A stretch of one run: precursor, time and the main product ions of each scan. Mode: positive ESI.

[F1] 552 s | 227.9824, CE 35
mzs = [131.094,170.974,172.866,183.086,184.005,186.835,199.017,207.042,209.134,210.123,215.880]
intensities = [1,1,2,1,2,100,2,2,2,2,2]

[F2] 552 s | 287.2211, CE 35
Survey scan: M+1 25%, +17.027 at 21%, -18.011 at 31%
mzs = [124.905,157.852,199.052,201.931,203.046,223.060,224.964,241.031,242.889,245.908,251.157,263.754,266.082,268.869]
intensities = [20,8,18,9,55,32,25,36,13,98,12,8,10,100]

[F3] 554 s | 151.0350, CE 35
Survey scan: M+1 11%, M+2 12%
mzs = [109.853,127.883]
intensities = [100,5]

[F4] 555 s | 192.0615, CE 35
mzs = [119.005,135.887,140.167,150.939,156.123,159.879,164.100,171.164,173.145,174.077,176.983,180.148,180.908]
intensities = [15,14,5,100,16,6,40,80,8,23,9,13,6]

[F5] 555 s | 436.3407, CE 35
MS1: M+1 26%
mzs = [279.965,381.201,391.261,392.025,393.260,409.320,418.374,419.051]
intensities = [3,2,42,100,3,3,5,6]

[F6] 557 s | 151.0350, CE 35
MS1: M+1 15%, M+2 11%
mzs = [109.852,127.881]
intensities = [100,5]

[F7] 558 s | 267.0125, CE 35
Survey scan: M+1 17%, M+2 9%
mzs = [225.025,225.921,243.186,243.809]
intensities = [11,100,5,13]

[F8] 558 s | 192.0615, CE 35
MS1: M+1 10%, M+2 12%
mzs = [122.994,135.970,150.987,163.964,170.975,173.903,182.971,188.896]
intensities = [8,8,58,78,100,62,10,9]

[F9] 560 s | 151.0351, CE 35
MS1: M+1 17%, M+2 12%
mzs = [109.820,127.891]
intensities = [100,4]

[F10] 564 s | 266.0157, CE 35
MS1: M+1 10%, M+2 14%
mzs = [122.883,191.900,195.167,219.950,222.099,224.042,225.012,238.045,242.866,247.178,250.147]
intensities = [1,3,1,3,13,17,100,3,17,5,4]

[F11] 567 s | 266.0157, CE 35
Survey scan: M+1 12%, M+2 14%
mzs = [166.933,180.224,219.950,222.163,223.178,224.834,237.983,242.845,247.032,248.155,250.254,255.985]
intensities = [1,5,3,12,2,100,2,21,2,2,3,1]

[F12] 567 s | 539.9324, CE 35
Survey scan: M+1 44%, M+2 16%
mzs = [386.207,423.877,425.254,426.113,427.000,443.860,454.137,492.948,494.022,494.964,511.386,512.014,513.110,528.526]
intensities = [1,2,3,5,7,5,1,8,100,3,17,42,2,1]

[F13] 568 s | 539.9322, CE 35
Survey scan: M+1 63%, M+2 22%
mzs = [423.070,424.015,425.155,426.085,427.049,442.956,444.849,493.301,494.015,494.969,510.959,511.955,512.777]
intensities = [2,2,4,9,2,1,1,14,100,2,2,44,2]

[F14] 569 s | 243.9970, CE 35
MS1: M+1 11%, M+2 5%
mzs = [184.992,198.069,202.926,216.064,224.116,225.918]
intensities = [17,10,6,2,1,100]

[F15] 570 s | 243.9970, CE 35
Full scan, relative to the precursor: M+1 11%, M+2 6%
mzs = [183.989,185.007,197.108,198.043,203.012,225.912]
intensities = [2,9,1,4,4,100]

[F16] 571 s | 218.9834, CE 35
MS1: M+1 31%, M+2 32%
mzs = [172.913,200.820]
intensities = [5,100]

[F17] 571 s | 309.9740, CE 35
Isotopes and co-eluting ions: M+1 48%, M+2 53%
mzs = [126.907,209.048,223.000,263.247,264.082,265.064,266.022,267.007,268.315,269.060,281.835,282.802,286.906,300.981]
intensities = [2,3,2,5,2,5,10,13,19,100,7,4,8,2]

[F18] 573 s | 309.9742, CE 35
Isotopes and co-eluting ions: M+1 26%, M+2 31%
mzs = [192.200,208.936,235.882,263.191,263.901,264.903,266.020,267.000,268.879,281.913,282.870,286.721,291.137,296.866]
intensities = [3,2,3,3,2,2,13,11,100,6,2,8,4,1]

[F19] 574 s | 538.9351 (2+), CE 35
mzs = [425.098,442.814,492.034,493.015,510.841,511.747]
intensities = [10,2,4,100,45,1]

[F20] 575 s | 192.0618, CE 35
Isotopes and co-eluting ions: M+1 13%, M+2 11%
mzs = [118.920,135.078,156.112,163.058,173.929,174.987,179.876]
intensities = [23,25,100,27,47,30,81]

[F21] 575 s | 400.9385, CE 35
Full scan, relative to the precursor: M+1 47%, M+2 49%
mzs = [285.111,287.020,296.860,304.725,354.278,355.072,359.765,372.897,377.823,382.286]
intensities = [1,9,1,2,14,100,2,58,2,1]

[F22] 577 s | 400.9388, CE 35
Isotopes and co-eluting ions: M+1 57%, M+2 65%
mzs = [183.906,287.035,297.131,337.920,340.125,353.874,355.044,356.131,358.824,372.308,372.943]
intensities = [1,8,2,2,1,3,100,1,1,10,32]

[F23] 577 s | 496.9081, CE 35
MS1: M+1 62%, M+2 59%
mzs = [382.044,383.127,423.082,424.056,441.109,450.978,468.388]
intensities = [1,2,10,2,3,100,34]

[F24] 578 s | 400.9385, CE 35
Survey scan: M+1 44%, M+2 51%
mzs = [269.153,274.970,285.072,286.991,319.343,354.439,355.051,357.232,360.038,372.780,373.738,376.811,380.039,384.838]
intensities = [2,2,1,6,2,19,100,2,4,46,2,2,1,1]

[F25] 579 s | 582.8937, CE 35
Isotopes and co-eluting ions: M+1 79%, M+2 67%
mzs = [526.901,527.929,537.020,537.997,538.960,554.219,555.099,555.743,556.379,565.933,566.988]
intensities = [2,1,1,50,100,3,5,4,4,20,36]

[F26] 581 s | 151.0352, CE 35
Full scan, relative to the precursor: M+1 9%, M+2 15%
mzs = [109.836,127.864]
intensities = [100,5]

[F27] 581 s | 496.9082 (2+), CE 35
mzs = [422.993,424.073,440.970,450.918,467.659,468.475,469.849]
intensities = [7,2,3,100,3,33,1]

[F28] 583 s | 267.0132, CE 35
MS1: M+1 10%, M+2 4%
mzs = [223.904,225.139,225.928,243.627]
intensities = [1,19,100,20]

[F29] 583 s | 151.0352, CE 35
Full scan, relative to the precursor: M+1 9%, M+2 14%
mzs = [109.838,127.927]
intensities = [100,4]

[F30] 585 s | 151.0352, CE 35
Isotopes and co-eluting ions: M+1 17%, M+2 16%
mzs = [109.819,127.832]
intensities = [100,4]

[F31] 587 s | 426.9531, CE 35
mzs = [198.849,310.960,312.369,312.998,330.088,330.766,352.988,381.126,384.888,385.885,402.201,403.102,403.835,409.075]
intensities = [6,9,11,100,4,10,2,2,25,28,3,6,2,2]

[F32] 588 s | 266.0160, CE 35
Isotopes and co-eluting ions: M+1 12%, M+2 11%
mzs = [180.175,183.049,220.185,222.230,224.964,238.226,242.829,245.856,250.034,253.839,254.959,256.016]
intensities = [10,1,5,7,100,2,16,2,5,2,1,1]

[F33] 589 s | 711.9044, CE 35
mzs = [566.455,596.990,597.798,610.458,614.956,640.101,642.140,664.763,666.047,683.546,688.220,698.895]
intensities = [15,39,100,11,20,25,21,32,75,18,9,25]

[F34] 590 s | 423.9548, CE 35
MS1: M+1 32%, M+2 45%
mzs = [309.009,310.046,311.028,327.000,327.994,328.872,350.991,378.961,382.909,383.927,396.994,399.931,400.999,401.790]
intensities = [21,21,100,4,6,20,9,12,33,98,8,6,14,10]

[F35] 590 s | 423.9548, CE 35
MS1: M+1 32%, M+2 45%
mzs = [309.920,311.110,311.966,313.058,329.005,329.997,383.215,384.063,385.015,397.788,400.318,401.342,402.095,402.790]
intensities = [14,29,33,20,6,10,4,26,100,3,4,4,13,22]

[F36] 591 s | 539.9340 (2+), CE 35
mzs = [424.318,425.106,426.069,427.099,443.631,444.886,493.149,493.985,494.981,511.854]
intensities = [2,3,7,2,3,1,11,100,5,45]

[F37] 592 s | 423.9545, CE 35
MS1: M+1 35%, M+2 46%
mzs = [308.998,309.953,311.050,311.993,326.726,327.820,328.923,351.023,381.148,382.904,384.014,396.690,400.924,401.730]
intensities = [19,17,100,6,5,5,29,5,5,42,77,7,13,10]

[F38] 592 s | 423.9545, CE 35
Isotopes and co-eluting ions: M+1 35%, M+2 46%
mzs = [309.093,309.937,310.942,311.989,313.062,329.787,330.790,351.923,366.987,380.119,384.098,384.957,402.109,402.747]
intensities = [2,8,23,32,22,5,4,2,2,5,20,100,10,7]

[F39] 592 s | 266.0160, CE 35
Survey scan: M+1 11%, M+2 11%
mzs = [153.114,180.073,198.172,220.111,220.945,222.058,223.777,224.932,238.280,238.994,242.212,242.900,248.172,255.840]
intensities = [2,10,2,3,3,23,9,100,2,1,3,24,2,2]

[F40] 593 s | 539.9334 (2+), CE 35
mzs = [424.995,425.899,427.087,492.087,493.008,493.984,494.998,511.875,513.004]
intensities = [4,9,2,1,7,100,1,46,1]

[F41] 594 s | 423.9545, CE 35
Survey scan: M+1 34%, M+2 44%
mzs = [308.968,310.083,310.954,312.064,326.734,327.982,328.966,329.990,378.909,381.004,383.135,384.015,400.934,401.685]
intensities = [13,25,100,4,3,6,25,3,5,7,34,83,13,12]

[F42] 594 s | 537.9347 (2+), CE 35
mzs = [423.003,423.938,425.064,441.494,491.070,492.016,493.085,508.941,509.902,510.928]
intensities = [2,5,2,2,13,100,3,5,43,2]

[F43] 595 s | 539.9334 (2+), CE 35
mzs = [425.131,425.988,427.061,493.930,495.001,511.308,511.936,513.016]
intensities = [3,7,1,100,2,5,42,1]

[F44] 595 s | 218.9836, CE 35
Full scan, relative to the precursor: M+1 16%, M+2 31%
mzs = [158.953,173.075,175.007,178.026,188.826,191.113,197.135,200.899]
intensities = [1,14,2,1,2,2,1,100]

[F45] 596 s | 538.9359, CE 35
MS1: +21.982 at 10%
mzs = [424.936,442.771,492.093,492.996,494.104,510.829]
intensities = [8,2,11,100,1,49]

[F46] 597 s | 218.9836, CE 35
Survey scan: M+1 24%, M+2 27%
mzs = [158.915,173.002,200.796]
intensities = [1,5,100]

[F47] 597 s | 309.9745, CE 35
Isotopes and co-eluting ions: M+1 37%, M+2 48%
mzs = [182.930,236.162,263.103,264.117,265.006,265.990,266.993,268.287,269.035,282.002,282.979,286.697,288.719,291.202]
intensities = [4,6,7,12,7,35,30,5,100,13,9,18,6,10]

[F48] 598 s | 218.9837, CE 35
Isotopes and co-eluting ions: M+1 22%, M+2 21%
mzs = [172.893,191.070,200.835]
intensities = [10,1,100]

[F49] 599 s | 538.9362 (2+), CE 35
mzs = [422.983,425.063,426.063,442.536,492.208,492.972,494.042,510.357,510.989,512.003]
intensities = [1,9,1,3,8,100,3,8,37,1]

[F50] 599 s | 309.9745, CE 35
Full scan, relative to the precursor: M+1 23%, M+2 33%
mzs = [209.916,239.171,251.228,263.252,264.028,265.840,266.996,268.898,281.245,281.887,282.869,286.918,291.928,297.824]
intensities = [5,5,7,9,33,100,83,98,11,42,18,5,18,12]

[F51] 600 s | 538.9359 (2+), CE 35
mzs = [424.398,425.123,442.762,491.898,492.971,493.911,510.820,511.802]
intensities = [3,5,2,4,100,2,46,1]

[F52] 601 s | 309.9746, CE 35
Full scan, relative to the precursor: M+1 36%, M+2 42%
mzs = [155.172,196.029,251.198,253.930,263.034,264.043,265.931,266.985,268.952,279.059,282.064,286.944,291.187,306.026]
intensities = [5,9,7,6,8,17,67,60,100,5,16,7,7,4]

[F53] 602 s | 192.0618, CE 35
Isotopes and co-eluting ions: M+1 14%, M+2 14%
mzs = [121.063,144.935,156.099,167.941,169.060]
intensities = [21,23,100,13,17]

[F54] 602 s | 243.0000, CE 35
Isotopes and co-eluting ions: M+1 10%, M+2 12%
mzs = [154.901,183.013,183.995,196.140,196.994,199.095,200.862,201.963,213.944,214.890,216.991,219.955,225.006]
intensities = [2,26,28,9,21,4,7,13,1,5,4,1,100]

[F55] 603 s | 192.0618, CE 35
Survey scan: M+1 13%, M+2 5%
mzs = [104.884,118.975,143.041,147.957,150.986,156.156]
intensities = [11,14,12,21,34,100]

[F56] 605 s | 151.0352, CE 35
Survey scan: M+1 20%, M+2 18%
mzs = [109.839,127.796]
intensities = [100,5]

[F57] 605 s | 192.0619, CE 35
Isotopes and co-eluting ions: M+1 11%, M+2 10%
mzs = [151.080,155.990,173.848]
intensities = [17,100,12]

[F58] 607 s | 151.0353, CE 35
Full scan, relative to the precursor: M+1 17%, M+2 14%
mzs = [109.834,127.879]
intensities = [100,5]

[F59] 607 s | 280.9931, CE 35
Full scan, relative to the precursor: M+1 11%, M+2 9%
mzs = [183.109,195.090,222.967,225.082,235.069,236.776,239.066,253.056,257.258,258.163,262.034,262.919,265.079,271.034]
intensities = [2,2,4,2,2,1,3,3,3,2,1,8,100,2]

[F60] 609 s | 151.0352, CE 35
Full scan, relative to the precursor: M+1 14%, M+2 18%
mzs = [109.841,127.830]
intensities = [100,4]

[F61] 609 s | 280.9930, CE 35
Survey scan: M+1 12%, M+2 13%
mzs = [192.137,195.217,215.847,225.159,235.179,236.985,238.973,249.074,251.108,252.902,257.996,263.107,265.067,270.842]
intensities = [1,1,1,3,10,6,2,6,5,9,3,7,100,2]

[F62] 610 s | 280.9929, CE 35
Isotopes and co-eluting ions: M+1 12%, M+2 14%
mzs = [181.100,234.034,235.250,237.022,238.891,240.159,249.135,253.075,257.798,259.187,263.087,265.042,268.811,271.002]
intensities = [1,2,6,2,1,6,2,3,2,1,9,100,1,3]

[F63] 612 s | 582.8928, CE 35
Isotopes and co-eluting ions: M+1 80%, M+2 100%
mzs = [537.896,538.995,554.052,555.046,555.871,556.506,565.911,566.916]
intensities = [42,100,2,5,7,3,14,34]

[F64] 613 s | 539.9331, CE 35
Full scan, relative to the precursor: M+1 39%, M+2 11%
mzs = [426.955,428.088,443.384,444.740,468.073,494.321,495.046,512.028,512.909,514.018]
intensities = [100,1,1,4,1,5,54,1,24,2]

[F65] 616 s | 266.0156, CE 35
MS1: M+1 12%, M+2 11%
mzs = [224.036,224.955,242.958]
intensities = [14,100,13]

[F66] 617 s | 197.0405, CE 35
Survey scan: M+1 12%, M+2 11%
mzs = [104.896,108.950,111.027,126.100,135.060,151.021,152.917,155.945,160.907,168.963,174.038,177.110,179.065,182.089]
intensities = [29,5,8,9,16,59,9,42,9,18,5,10,100,4]

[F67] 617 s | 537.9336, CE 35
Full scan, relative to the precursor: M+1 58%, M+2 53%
mzs = [283.021,423.362,424.867,426.221,427.141,443.764,469.267,477.534,491.466,494.021,494.783,509.657,512.004,521.625]
intensities = [12,5,10,15,6,16,10,13,19,100,4,8,36,7]

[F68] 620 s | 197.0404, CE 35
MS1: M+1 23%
mzs = [68.920,135.031,139.074,140.945,150.996,152.839,155.952,168.125,169.009,176.929,179.075]
intensities = [8,59,8,20,80,22,94,15,20,5,100]

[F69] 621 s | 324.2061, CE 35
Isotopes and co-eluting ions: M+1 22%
mzs = [212.069,268.165,283.084]
intensities = [3,100,3]

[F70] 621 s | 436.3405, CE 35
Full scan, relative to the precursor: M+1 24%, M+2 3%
mzs = [319.933,323.129,357.008,362.931,391.072,391.916,393.038,394.923,413.508,418.054]
intensities = [1,2,1,5,100,1,2,3,1,4]

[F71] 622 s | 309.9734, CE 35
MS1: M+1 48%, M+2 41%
mzs = [127.997,147.075,213.057,225.197,226.190,251.212,263.960,269.050,273.230,286.188,286.855,289.226,291.148,292.196]
intensities = [3,3,2,18,2,4,2,48,23,3,8,2,100,22]

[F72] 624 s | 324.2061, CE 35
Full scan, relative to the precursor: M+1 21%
mzs = [212.010,268.116,283.080]
intensities = [3,100,3]

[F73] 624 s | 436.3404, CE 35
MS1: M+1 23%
mzs = [279.029,323.703,381.224,391.192,395.049,406.319,408.707,418.165,421.821,424.789,428.128]
intensities = [2,1,2,100,2,1,1,3,2,3,4]

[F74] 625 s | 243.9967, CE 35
mzs = [117.136,120.965,159.022,175.057,184.936,198.051,201.253,203.014,207.222,220.895,222.950,225.085,225.982,237.803]
intensities = [2,1,3,3,5,8,4,38,1,10,13,14,100,1]

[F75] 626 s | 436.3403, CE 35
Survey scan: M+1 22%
mzs = [148.949,391.079,413.084,418.184,427.725]
intensities = [2,100,2,5,1]

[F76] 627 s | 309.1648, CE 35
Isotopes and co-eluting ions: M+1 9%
mzs = [126.892,128.039,130.070,147.012,225.127,255.294,263.010,265.127,267.964,273.214,291.162]
intensities = [1,3,2,3,20,1,1,1,5,31,100]

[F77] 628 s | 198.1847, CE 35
mzs = [68.907,81.006,83.003,92.928,94.863,97.007,100.042,106.993,110.995,114.036,121.074,124.995,128.063,180.103]
intensities = [45,44,100,59,37,79,33,26,34,30,48,25,25,22]

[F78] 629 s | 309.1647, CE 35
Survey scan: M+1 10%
mzs = [126.976,147.025,225.145,263.092,267.950,273.204,291.216]
intensities = [1,5,20,2,2,22,100]

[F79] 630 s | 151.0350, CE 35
mzs = [88.986,93.074,94.971,106.952,123.079,130.979,133.016,134.909]
intensities = [100,6,6,25,39,9,95,19]

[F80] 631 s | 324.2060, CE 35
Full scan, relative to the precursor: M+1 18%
mzs = [212.019,213.107,268.168,269.149,284.053,307.019]
intensities = [4,1,100,46,2,2]

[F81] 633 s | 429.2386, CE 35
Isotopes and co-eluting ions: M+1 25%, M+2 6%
mzs = [282.979,341.357,345.185,364.793,369.077,370.061,371.195,383.145,385.975,387.879,393.291,400.966,410.095,411.131]
intensities = [18,13,39,13,11,14,11,35,11,100,15,34,11,38]

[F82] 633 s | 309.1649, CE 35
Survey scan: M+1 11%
mzs = [128.060,147.022,198.939,225.192,226.983,244.772,255.208,267.945,273.136,291.202]
intensities = [1,4,2,23,3,1,2,3,28,100]

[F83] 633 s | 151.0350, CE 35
mzs = [86.885,89.010,94.869,104.870,106.900,122.984,127.872,129.949,130.994,133.032,139.032,139.918,147.957]
intensities = [1,11,4,1,7,9,100,23,3,16,18,2,5]

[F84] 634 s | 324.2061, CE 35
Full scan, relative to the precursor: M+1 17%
mzs = [212.124,213.076,268.213,269.276,283.889,307.011]
intensities = [2,1,100,57,2,6]

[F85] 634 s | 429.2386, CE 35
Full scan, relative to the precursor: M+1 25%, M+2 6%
mzs = [310.989,314.283,321.051,328.946,344.860,370.360,377.680,380.058,383.706,388.684,401.391,409.985]
intensities = [42,29,35,26,32,29,66,68,100,84,49,45]

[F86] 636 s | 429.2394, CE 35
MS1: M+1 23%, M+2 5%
mzs = [176.966,214.910,277.042,282.852,292.871,319.047,329.095,341.227,344.926,346.953,361.023,387.970,401.363,411.008]
intensities = [9,61,5,81,14,6,82,5,79,100,54,25,6,28]

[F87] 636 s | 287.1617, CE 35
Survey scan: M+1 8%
mzs = [125.012,187.035,199.121,203.088,204.941,214.993,218.908,225.007,230.923,242.951,245.100,246.038,268.287,269.013]
intensities = [21,100,18,46,30,15,28,22,20,14,15,13,30,95]

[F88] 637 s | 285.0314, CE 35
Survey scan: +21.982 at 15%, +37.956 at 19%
mzs = [147.019,178.858,185.053,216.895,223.126,224.970,229.130,267.046,269.057]
intensities = [22,4,100,50,2,2,3,6,2]

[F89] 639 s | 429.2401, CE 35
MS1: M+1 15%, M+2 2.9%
mzs = [214.826,276.999,282.923,287.290,292.811,329.065,342.981,344.901,346.913,360.906,371.211,377.171,382.877,411.217]
intensities = [40,5,56,3,17,26,9,73,61,100,4,5,9,6]

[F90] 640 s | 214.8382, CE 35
mzs = [111.858,141.015,151.090,158.004,159.021,173.115,173.894,178.968,186.113,187.016,196.036,197.090,198.082,200.089]
intensities = [6,5,5,52,7,7,7,6,11,14,10,100,67,5]

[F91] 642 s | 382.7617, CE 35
mzs = [214.784,298.775,336.831]
intensities = [6,100,11]

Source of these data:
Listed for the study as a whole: Petroselinum crispum, blank sample
Instrument: LTQ-FT (Thermo Fisher Scientific)
This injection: treatment: cultivation shelf grown, 34S labeled; cultivar: Paramount; tissue: root; organism: Petroselinum crispum
Data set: LC-MS analysis of parsley
Accession: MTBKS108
